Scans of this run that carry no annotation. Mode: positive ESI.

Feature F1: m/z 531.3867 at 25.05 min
strong (>30%): 531.386
medium (5-30%): 529.455 194.115 90.978
weak (<5%): 264.136 258.958 257.206 254.191 252.169 232.091 208.110 203.081 197.113 193.136 174.129 174.110 171.065 158.964 151.095 138.069 132.985 89.058

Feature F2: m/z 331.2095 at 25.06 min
strong (>30%): 331.210
medium (5-30%): 315.186 301.169 300.175 295.226 286.142 285.138 247.129 245.113 208.113 203.123 196.072 195.114 174.128 172.106 171.106 158.144 158.098 93.068 88.075 62.929 60.081

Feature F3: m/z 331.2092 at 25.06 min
strong (>30%): 331.210
medium (5-30%): 315.189 300.160 299.150 290.151 216.174 194.117 183.096 157.090 156.955 150.082 134.099 132.081 95.047 73.027
weak (<5%): 303.175 287.158 286.160 230.093 196.107 111.047 67.053

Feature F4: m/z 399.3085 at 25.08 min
strong (>30%): 399.308
medium (5-30%): 355.206 338.154 121.088 90.975 81.019
weak (<5%): 384.228 383.173 327.197 303.299 275.160 224.143 217.099 210.107 192.100 187.090 174.126 167.142 167.065 165.114 164.107 95.035

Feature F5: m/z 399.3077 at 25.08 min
strong (>30%): 399.309
medium (5-30%): 251.157 194.113 179.039 175.992 173.117 158.962 153.047 129.987 128.956 81.019 74.095
weak (<5%): 367.181 271.151 192.105 165.116 139.113

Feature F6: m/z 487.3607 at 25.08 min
strong (>30%): 487.361
medium (5-30%): 224.142 194.115 165.113 80.946
weak (<5%): 345.156 236.143 231.059 210.111 193.106 191.077 185.117 179.117 166.114 166.084 158.964 135.013 121.083 107.085 90.976 81.018 79.053

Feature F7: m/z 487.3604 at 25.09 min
strong (>30%): 487.359
medium (5-30%): 165.113 90.977
weak (<5%): 485.398 460.301 442.205 307.682 282.896 274.168 236.136 216.920 195.103 194.113 168.081 166.122 159.918 158.966 136.078 106.067 101.071 95.034 46.028

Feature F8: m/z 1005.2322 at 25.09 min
strong (>30%): 1005.230 1003.232
medium (5-30%): 708.909 679.458 619.412 498.911 471.930 373.100 355.071 268.996 267.996 267.006 226.949 222.081 221.084 209.025 158.966 147.066 73.049 59.060
weak (<5%): 280.972 211.025

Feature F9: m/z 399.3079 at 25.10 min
strong (>30%): 399.308
medium (5-30%): 214.160 194.116 128.113 101.069 81.016
weak (<5%): 383.980 260.127 227.101 226.949 210.113 208.110 193.084 192.127 158.964 149.119 94.027 90.975

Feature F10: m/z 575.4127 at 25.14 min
strong (>30%): 575.414
medium (5-30%): 573.513 451.327 405.339 318.654 318.217 240.177 169.089 168.104 158.095
weak (<5%): 532.482 517.294 507.478 476.417 457.363 334.163 327.118 239.166 223.137 210.130 198.166 177.147

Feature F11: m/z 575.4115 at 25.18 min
strong (>30%): 575.412
medium (5-30%): 573.826 573.523 449.412 404.330 363.288 266.190 242.191 226.955 212.138 199.134 101.070 90.978 55.054
weak (<5%): 527.445 476.428 460.396 320.234 294.220 213.152 197.117 188.144

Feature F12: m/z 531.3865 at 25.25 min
strong (>30%): 531.387
medium (5-30%): 158.964 90.977
weak (<5%): 529.549 529.465 473.396 433.371 418.346 371.241 332.143 324.265 308.238 250.160 241.194 236.146 226.950 203.083 200.056 184.207 184.112 151.096 70.063

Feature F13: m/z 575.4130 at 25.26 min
strong (>30%): 575.414
medium (5-30%): 573.520 544.508 533.476 445.362 442.297 432.360 376.298 308.200 279.196 254.191 250.159 212.140 198.125
weak (<5%): 504.448 476.424 418.342 335.149 268.201 132.082 90.976 89.060

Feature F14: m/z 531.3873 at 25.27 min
strong (>30%): 531.386
medium (5-30%): 529.464 523.887 225.151 143.061 90.976
weak (<5%): 529.491 529.372 446.378 328.154 292.925 272.142 268.206 263.162 227.960 221.120 201.049 199.135 158.956 137.042 134.096 97.101

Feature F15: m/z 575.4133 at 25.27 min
strong (>30%): 575.411
medium (5-30%): 573.525 490.438 333.244 226.158 224.143 158.964 143.073 86.103 62.989
weak (<5%): 529.340 491.445 404.240 366.312 331.216 265.144 254.189 199.136 197.078 196.997 90.975 73.009

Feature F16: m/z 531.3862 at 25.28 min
strong (>30%): 531.384
medium (5-30%): 529.447 501.403 496.837 450.203 430.343 416.326 280.116 242.188 236.139 234.125 223.135 213.143 210.126 197.122 181.092 147.105 107.088 90.977
weak (<5%): 388.299 363.287 164.060

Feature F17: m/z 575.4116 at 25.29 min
strong (>30%): 575.413
medium (5-30%): 573.515 544.377 433.369 366.311 342.319 277.179 240.134 234.156 227.161 211.137 174.127 123.043 119.086 101.071
weak (<5%): 531.470 503.444 362.101 303.086 270.222 228.173 145.089

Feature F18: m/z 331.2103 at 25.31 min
strong (>30%): 331.211
medium (5-30%): 285.136 171.104 170.095 163.072 159.096 99.044 80.973 57.070
weak (<5%): 301.177 194.117 131.072 88.020

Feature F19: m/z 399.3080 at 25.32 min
strong (>30%): 399.309
medium (5-30%): 371.235 259.134 194.115 171.080 167.065 164.110 101.071 94.025 81.018
weak (<5%): 367.179 315.154 283.260 203.163 199.087 165.112 150.093 122.059 115.052 95.034 82.023

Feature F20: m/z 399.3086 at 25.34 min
strong (>30%): 399.307
medium (5-30%): 210.109 177.088 165.108 150.089 102.127 101.070 81.018
weak (<5%): 352.181 284.147 233.132 226.957 205.014 198.131 194.115 192.100 168.069 158.964 122.059 108.041 92.048

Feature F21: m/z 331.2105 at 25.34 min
strong (>30%): 331.209
medium (5-30%): 299.152 299.136 285.144 273.167 272.133 243.072 217.110 194.113 172.105 171.104 166.064 158.096 157.090 127.109 85.064
weak (<5%): 325.398 159.101 135.120

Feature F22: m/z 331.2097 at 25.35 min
strong (>30%): 331.212
medium (5-30%): 316.190 286.142 285.135 261.151 210.120 199.125 185.059 174.130 172.112 171.102 159.118 159.099 143.073 134.098 93.069
weak (<5%): 287.149 218.103

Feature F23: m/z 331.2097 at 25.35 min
strong (>30%): 331.209
medium (5-30%): 301.174 286.143 285.149 271.124 231.109 231.094 185.115 181.007 170.097 159.102 121.100 98.983 94.064 62.980
weak (<5%): 300.156 184.114 147.102

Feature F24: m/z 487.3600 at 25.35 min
strong (>30%): 487.362
medium (5-30%): 485.397 446.360 442.348 248.143 234.127 194.115 190.068 165.112 105.069 90.977 81.018 80.947
weak (<5%): 471.344 414.291 332.209 288.176 262.158 222.129 194.130 180.098 136.073

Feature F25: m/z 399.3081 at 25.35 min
strong (>30%): 399.309
medium (5-30%): 384.176 265.172 133.108 87.026 82.024 81.018
weak (<5%): 341.764 329.194 326.161 292.280 272.132 264.087 249.104 195.118 188.107 182.080 165.116 164.104 113.059 101.073

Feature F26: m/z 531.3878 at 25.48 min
strong (>30%): 531.387
medium (5-30%): 90.977
weak (<5%): 529.470 529.362 516.371 503.329 487.425 391.320 375.201 348.270 307.232 307.146 298.250 279.199 268.306 261.068 238.168 210.125 174.131 168.080 158.962 73.075

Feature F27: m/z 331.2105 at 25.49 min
strong (>30%): 331.212
medium (5-30%): 302.171 297.142 287.153 277.111 195.117 158.095 157.090 132.079 121.015 117.069 93.059 90.976 62.981
weak (<5%): 299.151 286.148 273.139 258.113 222.129 196.057 172.132 171.104

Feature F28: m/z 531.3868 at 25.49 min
strong (>30%): 531.386
medium (5-30%): 363.282 305.166 250.162 174.132
weak (<5%): 502.446 489.404 488.413 473.398 458.263 374.286 364.298 327.003 318.224 304.162 254.101 251.161 247.130 210.129 203.163 169.101 158.962

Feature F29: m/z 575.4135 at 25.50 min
strong (>30%): 575.413
medium (5-30%): 268.119 254.193 235.133 133.084 118.066 92.057
weak (<5%): 573.527 502.442 476.431 441.298 333.235 322.255 314.143 303.198 294.222 282.221 250.154 241.091 226.165 224.145 132.990

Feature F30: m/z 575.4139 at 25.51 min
strong (>30%): 575.411
medium (5-30%): 573.517 532.498 365.197 338.287 268.205 243.191 214.159 198.125 185.118 182.097
weak (<5%): 537.415 364.301 337.278 308.233 269.118 235.090 208.106 166.165 134.098 120.081 81.069

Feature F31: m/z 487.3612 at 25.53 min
strong (>30%): 487.362 165.113
medium (5-30%): 474.194 441.420 285.152 232.117 228.179 217.179 217.074 216.921 216.174 208.134 195.123 194.115 158.964 151.091 150.087 145.960 144.070 132.102 98.093 81.018

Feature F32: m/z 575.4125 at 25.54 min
strong (>30%): 575.414
medium (5-30%): 573.523 533.284 304.108 225.146 195.133 188.107 155.068 132.083
weak (<5%): 489.426 448.399 434.377 392.328 371.249 307.227 295.143 270.221 226.954 188.142 174.128 129.989 91.077

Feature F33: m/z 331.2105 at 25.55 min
strong (>30%): 331.209
medium (5-30%): 315.181 301.169 301.148 300.159 285.138 246.127 184.109 158.094 157.090 143.073 115.057 109.107 98.983
weak (<5%): 302.172 299.154 296.345 238.146 223.130 183.104 132.081

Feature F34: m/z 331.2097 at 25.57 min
strong (>30%): 331.211
medium (5-30%): 316.192 284.258 265.099 260.128 258.124 182.095 176.994 175.129 158.098 157.095 134.100 132.986 128.955 123.041 102.128
weak (<5%): 301.169 261.136 199.121 159.092

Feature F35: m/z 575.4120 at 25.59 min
strong (>30%): 575.411
medium (5-30%): 573.519 539.397 516.461 473.391 447.917 263.165 238.158 224.147 199.132 194.093 190.125 189.051 184.118 183.103 172.114 109.103 101.070 95.087 91.055
weak (<5%): 503.441 475.413

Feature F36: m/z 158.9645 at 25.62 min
strong (>30%): 90.977
medium (5-30%): 64.978
weak (<5%): 116.060 99.091 91.979 91.056 59.057

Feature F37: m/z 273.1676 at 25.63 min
strong (>30%): 273.168
medium (5-30%): 254.251 199.134 198.127 193.123 176.995 158.105 131.960 130.967 106.972 83.085 56.047
weak (<5%): 214.128 172.079

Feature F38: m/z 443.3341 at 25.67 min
strong (>30%): 443.336
medium (5-30%): 261.152
weak (<5%): 441.296 398.188 370.206 332.203 308.160 307.119 288.176 286.214 261.137 241.043 237.143 217.178 189.101 179.103 158.096 134.095 130.158 117.066 101.071 59.062

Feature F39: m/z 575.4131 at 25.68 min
strong (>30%): 575.412
medium (5-30%): 573.533 462.409 293.215 253.111 224.131 214.157 89.057
weak (<5%): 558.501 532.394 448.389 437.406 361.184 312.144 301.064 249.112 241.216 226.953 209.121 198.127 190.110 188.107

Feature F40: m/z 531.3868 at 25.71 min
strong (>30%): 531.387
medium (5-30%): 236.153 165.114 74.096
weak (<5%): 523.741 486.416 428.328 376.157 333.236 319.228 316.175 305.214 305.172 282.217 276.171 271.187 261.108 171.104 170.097 158.965 118.067 90.977

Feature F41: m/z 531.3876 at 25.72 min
strong (>30%): 531.385
medium (5-30%): 529.480 266.187 262.158
weak (<5%): 486.288 420.297 277.186 255.194 252.174 248.149 227.132 226.950 221.126 218.098 198.125 196.111 194.115 190.105 185.125 173.113 101.071 90.946

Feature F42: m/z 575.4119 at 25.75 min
strong (>30%): 575.413
medium (5-30%): 573.517 545.353 505.247 321.249 294.222 252.191 242.198 237.151 215.145 198.129 187.090 186.128 117.068 89.060
weak (<5%): 364.304 333.245 322.253 295.152 238.125 158.968 55.052

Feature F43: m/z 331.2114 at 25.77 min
strong (>30%): 331.210
medium (5-30%): 316.202 315.185 301.167 296.329 286.150 273.142 264.082 259.152 259.099 171.108 165.092 157.088 101.060 98.987
weak (<5%): 302.231 300.159 299.141 275.160 253.185 158.096

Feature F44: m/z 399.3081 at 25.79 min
strong (>30%): 399.308
medium (5-30%): 357.267 157.090 147.104 102.126 81.018 69.069 67.001
weak (<5%): 385.221 356.147 355.211 341.207 291.081 279.204 273.143 215.088 194.117 174.127 170.099 158.966 90.977 74.060

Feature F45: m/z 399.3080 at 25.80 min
strong (>30%): 399.308
medium (5-30%): 340.197 273.227 260.148 246.241 235.114 215.169 210.112 165.115 156.082 140.027 120.085 90.978 81.016
weak (<5%): 366.217 322.146 290.177 199.134 198.995 198.123 184.114 109.101

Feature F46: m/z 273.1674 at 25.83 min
strong (>30%): 273.168
medium (5-30%): 233.036 210.195 177.964 176.981 172.079 168.984 157.091 131.962 62.929
weak (<5%): 228.175 172.987

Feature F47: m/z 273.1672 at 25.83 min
strong (>30%): 273.168
medium (5-30%): 217.083 184.112 184.067 157.089 134.097 128.048 88.078 57.070
weak (<5%): 85.038

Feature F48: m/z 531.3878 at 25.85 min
strong (>30%): 531.387
weak (<5%): 529.452 489.429 445.365 363.172 346.255 319.224 306.222 296.148 281.101 261.146 261.043 236.139 205.090 194.099 181.083 174.129 158.962 146.100 90.976 78.977 62.983

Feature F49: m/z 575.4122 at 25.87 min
strong (>30%): 575.411
medium (5-30%): 573.517 529.341 145.087 133.084
weak (<5%): 562.675 505.334 352.299 348.263 343.231 327.146 309.144 268.960 266.191 256.204 251.088 236.141 226.159 224.147 198.122 161.119 52.998

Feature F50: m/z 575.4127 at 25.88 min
strong (>30%): 575.412
medium (5-30%): 573.518 356.204 309.072 264.174 226.953 221.121 198.129 185.121 143.084 90.976 87.054
weak (<5%): 544.483 503.438 477.421 461.267 408.358 299.155 278.186 266.196 186.126 172.112

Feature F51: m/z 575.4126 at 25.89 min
strong (>30%): 575.411
medium (5-30%): 573.526 573.323 476.428 309.246 296.242 294.134 292.210 292.160 280.206 268.203 264.175 235.136 227.164 226.160 199.130 184.115 174.123 172.110 158.097 107.085 81.018

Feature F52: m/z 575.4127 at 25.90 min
strong (>30%): 575.413
medium (5-30%): 558.452 551.457 267.193 250.160 208.113 195.110 191.127 170.097 160.116 117.095 115.056
weak (<5%): 573.526 419.359 393.263 253.181 199.138 198.998 186.124 176.051 130.066 109.104

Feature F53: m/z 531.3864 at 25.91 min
strong (>30%): 531.386
medium (5-30%): 264.174
weak (<5%): 529.578 529.455 512.522 490.407 420.358 378.320 320.238 315.202 307.144 299.168 293.132 259.022 249.159 235.140 224.150 196.113 193.016 185.119 145.090 90.975

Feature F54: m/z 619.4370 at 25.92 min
strong (>30%): 619.439
medium (5-30%): 617.583 520.478 517.459 494.472 487.249 464.423 352.300 323.262 280.999 260.145 253.093 248.050 239.166 212.147 203.170 195.119 185.112 172.112 160.111 109.102 62.982

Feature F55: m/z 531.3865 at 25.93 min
strong (>30%): 531.387
medium (5-30%): 392.330 224.139 174.129 90.977
weak (<5%): 529.464 503.323 432.361 376.298 337.276 293.111 259.125 249.151 232.091 226.953 203.081 191.025 187.147 172.110 132.083 107.081 103.132

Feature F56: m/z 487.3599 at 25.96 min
strong (>30%): 487.358
medium (5-30%): 311.181 236.144 226.950 194.117 175.033 165.112 109.048 82.019 81.018 60.080
weak (<5%): 445.288 330.227 317.217 284.958 284.097 282.002 277.093 272.200 218.188 210.109 173.131

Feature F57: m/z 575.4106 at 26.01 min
strong (>30%): 575.412
medium (5-30%): 573.518 568.370 477.427 418.342 406.341 337.267 293.216 280.207 264.162 240.173 236.141 223.131 198.123 193.023 189.087 185.117 183.105 174.131 134.095 132.079 130.077

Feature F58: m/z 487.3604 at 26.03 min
strong (>30%): 487.359
medium (5-30%): 207.132 194.115 193.108 190.072 165.111 122.057 81.018 72.079
weak (<5%): 414.218 361.191 347.258 324.138 285.136 263.129 214.010 176.978 176.029 169.087 150.088 113.062 90.979

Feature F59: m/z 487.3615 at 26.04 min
strong (>30%): 487.360
medium (5-30%): 374.291 351.212 222.124 217.007 194.115 165.113 122.057 102.131 90.976 81.018
weak (<5%): 468.911 304.204 248.138 241.153 220.116 201.063 189.100 170.097 164.104 136.072 94.027

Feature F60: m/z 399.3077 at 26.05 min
strong (>30%): 399.309
medium (5-30%): 331.187 198.129 136.072 81.018 59.998
weak (<5%): 328.202 325.171 315.270 269.047 226.953 174.126 172.109 132.990 106.065

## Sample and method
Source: Pseudomonas aeruginosa
Mass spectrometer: timsTOF Pro
Sample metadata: medium: LB medium; strain: isolate F1959; extract: methanol; material: bacterial cell pellet; time: grown to OD600 about 2; method: reversed-phase C18 LC-MS, ESI positive, timsTOF Pro
Title: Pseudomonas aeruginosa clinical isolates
